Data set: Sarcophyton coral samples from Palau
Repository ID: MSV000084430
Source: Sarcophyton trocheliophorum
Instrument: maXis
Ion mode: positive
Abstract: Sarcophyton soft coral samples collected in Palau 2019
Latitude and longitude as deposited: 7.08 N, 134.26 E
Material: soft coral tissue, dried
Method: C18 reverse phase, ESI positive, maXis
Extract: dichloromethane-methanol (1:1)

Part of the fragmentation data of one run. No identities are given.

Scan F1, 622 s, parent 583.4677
81.0349 2
93.0365 2
121.0727 3
123.0128 2
145.0726 3
211.1289 2
280.2166 2
280.2462 2
282.2654 2
295.1872 4
296.3203 2
301.3178 2
325.2012 21
326.2063 5
327.1772 2
327.2169 24
328.2196 4
329.2337 65
330.2360 13
331.2531 2
548.5339 2
564.5222 2
580.4387 12
580.6372 9
581.2774 5
581.4528 58
581.6414 4
583.4676 100

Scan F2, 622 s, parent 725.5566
111.0861 2
161.1043 1
165.0677 1
205.0997 1
255.1972 1
337.2659 2
343.1790 1
347.2068 2
419.2473 2
420.2501 3
469.3079 37
470.3105 7
472.3169 1
497.3357 1
567.3238 1
593.5214 2
594.5168 3
602.5402 1
661.5444 1
666.5339 1
685.4477 3
686.4340 2
722.4894 1
722.5624 4
722.6808 1
723.4631 2
723.5469 4
725.5569 100

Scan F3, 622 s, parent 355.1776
137.0715 6
217.1010 8
353.1554 9
353.1984 6
355.1793 100

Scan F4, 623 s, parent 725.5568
104.0739 1
147.0878 1
337.2628 2
343.1757 1
347.2135 1
348.2204 1
419.2471 1
469.3097 40
470.3123 12
471.3110 2
593.5066 2
601.5583 2
685.4396 2
686.4480 2
722.5605 2
723.5524 3
725.5566 100

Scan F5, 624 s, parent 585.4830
97.0657 4
111.0503 4
147.0898 6
151.0491 4
159.0903 7
189.1390 4
208.0704 4
266.1654 4
267.1038 4
282.2637 15
325.1970 5
326.2044 7
327.1781 13
327.2164 34
328.2204 8
329.2327 90
330.2342 20
331.2518 14
349.2665 8
525.4476 5
582.2842 5
582.4566 37
583.2665 7
583.4648 100
585.4798 68

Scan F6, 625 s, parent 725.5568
337.2599 2
347.2058 2
469.3074 40
470.3119 10
471.3142 3
593.5128 2
594.5087 1
685.4390 2
722.5610 1
723.5626 2
725.5556 100

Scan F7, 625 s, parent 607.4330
163.0513 2
173.1079 2
175.1238 3
177.0680 2
181.1333 2
227.0885 2
278.2738 1
310.2911 2
321.1560 2
348.2132 2
351.1835 19
352.1848 3
352.2531 1
353.1978 5
353.2319 2
354.2061 2
355.1745 2
355.2161 2
369.1964 2
545.4475 2
590.6723 1
604.3950 2
604.4575 4
604.5256 2
605.3201 2
605.4243 7
605.5083 4
607.4331 100

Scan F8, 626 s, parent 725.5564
337.2596 2
469.3085 42
470.3128 12
471.3170 2
593.5136 3
594.5152 1
722.5542 1
723.5601 1
725.5566 100

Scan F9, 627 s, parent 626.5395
84.9925 10
135.0881 3
144.0726 4
145.0712 2
179.1207 2
297.1909 5
307.1913 3
309.2041 3
311.2122 5
339.1776 3
367.2143 8
367.2689 8
369.2303 4
371.2427 3
377.3014 2
474.3069 3
559.0207 3
563.4366 3
565.4504 5
567.4695 3
623.0308 35
623.4691 10
623.5154 7
624.0334 13
624.4674 9
624.5157 9
625.0394 2
626.5398 100

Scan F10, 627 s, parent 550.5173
95.0515 3
96.0405 4
105.0363 7
107.0519 6
111.0848 4
113.0630 3
121.0707 4
123.0863 4
133.0716 4
145.0743 3
147.0908 10
161.1104 5
177.1397 4
239.2162 4
256.2466 22
257.2530 4
259.2225 4
262.2315 6
264.2545 7
276.2535 100
277.2567 19
278.2623 5
294.2638 11
295.2656 4
296.3217 13
300.3190 4
534.5950 3
547.3660 3

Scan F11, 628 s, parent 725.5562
104.0753 2
133.0752 1
147.0901 1
255.1936 1
337.2616 2
469.3085 47
470.3152 12
471.3184 2
593.5166 2
685.4278 1
722.5644 6
723.5544 4
725.5571 100

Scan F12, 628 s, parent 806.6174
184.0505 4
376.3069 1
803.5901 1
804.5731 1
804.6142 1
804.6613 1
806.6166 100

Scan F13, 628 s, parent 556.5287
81.0329 5
95.0509 8
109.0686 8
119.0550 5
121.0708 5
133.0730 5
135.0878 5
145.0738 9
147.0876 6
149.1062 5
159.0906 8
173.1097 9
183.0942 6
185.1095 8
223.1293 6
225.1454 9
237.1473 6
254.2656 11
266.2690 71
267.2734 15
272.2441 18
284.2813 69
285.2829 14
520.5072 15
521.5142 10
538.5194 100
539.5191 43
540.5227 9

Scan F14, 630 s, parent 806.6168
184.0505 1
376.3076 1
496.3208 1
803.5927 1
806.6156 100

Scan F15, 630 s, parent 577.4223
81.0341 3
105.0357 1
109.0701 1
119.0596 1
131.0568 2
135.0511 2
137.1037 2
139.0495 1
147.0872 1
157.0727 1
163.0512 4
174.0712 1
175.0878 1
183.0975 1
268.2921 1
294.2293 2
300.3147 1
321.1702 7
321.2306 1
322.1738 2
323.1863 4
325.2017 4
339.1826 9
340.1866 1
574.4536 5
575.3995 5
575.4553 5
577.4205 100

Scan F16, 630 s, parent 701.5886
83.0481 13
95.0503 9
97.0671 31
121.0731 8
133.0712 8
135.0869 8
147.0890 24
149.1061 11
159.0929 9
161.1091 20
175.1237 11
187.1243 11
203.1601 13
255.1951 24
256.1998 8
293.1947 7
297.2428 12
311.2594 18
319.1738 16
355.2138 100
356.2180 39
409.3733 26
639.4944 92
640.4991 48
641.5020 11
698.5391 10
699.5217 63
701.5901 19

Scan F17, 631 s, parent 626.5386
84.9935 8
99.0096 5
109.0700 3
123.0883 2
177.1392 2
179.1274 2
297.2061 2
300.2195 3
309.2088 5
311.2069 6
327.2147 8
337.1666 2
367.2161 4
369.2328 10
371.2401 3
478.9934 2
541.0068 6
563.4374 3
565.4667 4
567.4565 4
622.0242 2
623.0331 35
623.4730 11
624.0366 15
624.4628 10
624.5150 9
625.0277 3
626.5448 100

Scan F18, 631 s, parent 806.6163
101.0383 1
184.0506 3
497.3245 1
741.5720 1
747.5233 1
803.5542 1
803.6188 1
804.5391 1
804.6139 1
804.6861 1
806.6162 100

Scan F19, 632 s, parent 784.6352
97.0674 5
121.0701 10
184.0528 7
247.2251 7
259.2257 9
264.2530 6
276.2535 100
277.2548 19
278.2657 6
294.2676 10
328.3066 28
329.3128 5
375.2465 6
406.3598 10
424.3732 10
586.5565 45
587.5512 24
588.5633 15
589.5688 7
604.5634 21
605.5704 12
725.5491 6
766.6273 18
767.6376 12
781.5291 8
782.5607 5
782.6464 7
784.6295 16

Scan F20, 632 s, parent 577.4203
109.0690 14
135.0880 8
137.0296 9
161.1126 8
173.0785 9
319.2145 8
320.2400 12
321.1759 17
321.2319 10
323.1815 29
324.3515 8
325.2021 47
339.1849 16
340.1879 7
562.6496 8
574.3893 8
574.4579 32
574.5215 12
575.2776 8
575.3982 39
575.4662 58
577.4200 100

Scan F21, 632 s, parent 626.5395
84.9930 7
99.0112 9
123.0870 2
144.0727 3
177.1395 2
309.2103 5
311.2098 3
327.2153 4
367.2181 4
368.2569 3
369.2317 16
370.2242 2
371.2401 7
478.9918 2
541.0021 5
560.4907 7
561.5068 3
563.4375 3
565.4600 13
566.4653 3
567.4579 4
623.0306 39
623.4694 14
624.0400 10
624.4706 13
624.5129 11
625.0353 3
626.5458 100

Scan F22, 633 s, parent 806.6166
128.1102 1
133.0724 1
184.0503 11
185.0540 1
226.9309 4
333.1909 1
383.3595 2
485.2125 1
553.4185 1
665.5839 1
676.5625 1
739.5801 1
742.5803 1
744.5673 1
786.5150 2
788.5747 1
803.2295 1
803.4409 1
803.5501 3
803.6078 4
804.5389 3
804.6170 4
804.6873 3
806.6149 100

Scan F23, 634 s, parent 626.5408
84.9911 3
95.0510 3
99.0093 6
108.0596 2
297.1902 3
309.2066 3
311.2113 5
367.2080 3
369.2318 5
370.2401 4
371.2473 5
478.9879 3
541.0065 5
560.4978 54
561.5049 19
562.4995 3
563.4446 4
564.4407 3
565.4575 4
566.4623 2
567.4659 2
623.0331 18
623.3745 2
623.4667 19
624.0355 10
624.4685 12
624.5173 12
626.5430 100

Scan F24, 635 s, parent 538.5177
252.2518 13
253.2533 3
256.2463 3
264.2522 100
265.2567 18
282.2645 22
283.2673 5
520.5042 4
536.6116 12

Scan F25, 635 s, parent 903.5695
503.2417 9
504.2469 4
521.2530 8
537.2473 15
538.2560 33
539.2585 8
540.2643 3
565.2414 29
566.2480 12
567.2487 3
581.2718 9
582.2817 5
606.2454 6
607.2549 18
608.2610 6
624.2579 9
625.2665 100
626.2697 44
627.2712 9
628.2342 3
799.5552 4
885.5583 28
886.5625 17
887.5606 5
901.6183 2
903.5682 96

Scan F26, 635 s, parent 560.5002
135.0916 4
153.0253 3
209.0942 3
231.0783 3
237.0882 3
301.1998 5
302.2699 3
303.1817 5
355.1788 3
539.5097 3
543.4805 3
557.4470 11
558.4569 11
558.5252 12
560.4993 100

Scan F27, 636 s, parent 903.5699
503.2410 9
504.2464 4
520.2473 3
521.2516 7
522.2555 4
537.2487 21
538.2538 46
539.2582 11
540.2614 3
565.2418 38
566.2455 15
567.2535 5
581.2737 11
582.2751 6
606.2463 8
607.2563 22
608.2582 9
624.2607 9
625.2653 100
626.2692 42
627.2675 8
629.2386 2
799.5530 3
800.5695 2
885.5584 26
886.5618 21
887.5612 4
903.5686 97

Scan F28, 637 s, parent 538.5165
147.0915 3
211.1324 2
252.2479 9
253.2609 3
256.2465 3
264.2524 60
265.2564 11
280.2453 6
281.2796 3
282.2640 23
283.2489 4
299.2908 4
300.3138 7
308.1832 2
309.2633 3
520.5156 5
535.2653 3
535.4278 6
536.5297 3
536.6110 100

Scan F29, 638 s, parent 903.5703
503.2410 10
537.2471 15
538.2537 27
539.2621 7
565.2427 24
566.2444 10
581.2751 12
582.2865 5
591.2548 8
592.2583 6
606.2562 4
607.2480 16
608.2516 8
609.2712 4
622.2718 4
624.2689 5
625.2662 100
626.2671 39
627.2774 6
628.2343 13
629.2334 8
630.2416 6
885.5515 26
886.5611 16
899.6916 4
901.5968 4
901.6489 7
903.5652 60

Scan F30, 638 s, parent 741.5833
135.0860 2
163.9838 3
182.0578 3
184.0503 16
203.1611 2
226.9385 2
237.0918 2
315.1789 37
316.1851 9
331.1713 2
333.1914 11
334.1964 3
385.2306 2
469.3138 2
575.5393 2
614.5564 2
683.5079 3
685.4672 3
695.5026 3
696.5143 2
723.5652 6
724.5688 3
725.5784 3
737.5942 2
738.5587 4
739.5800 12
739.6730 2
741.5814 100
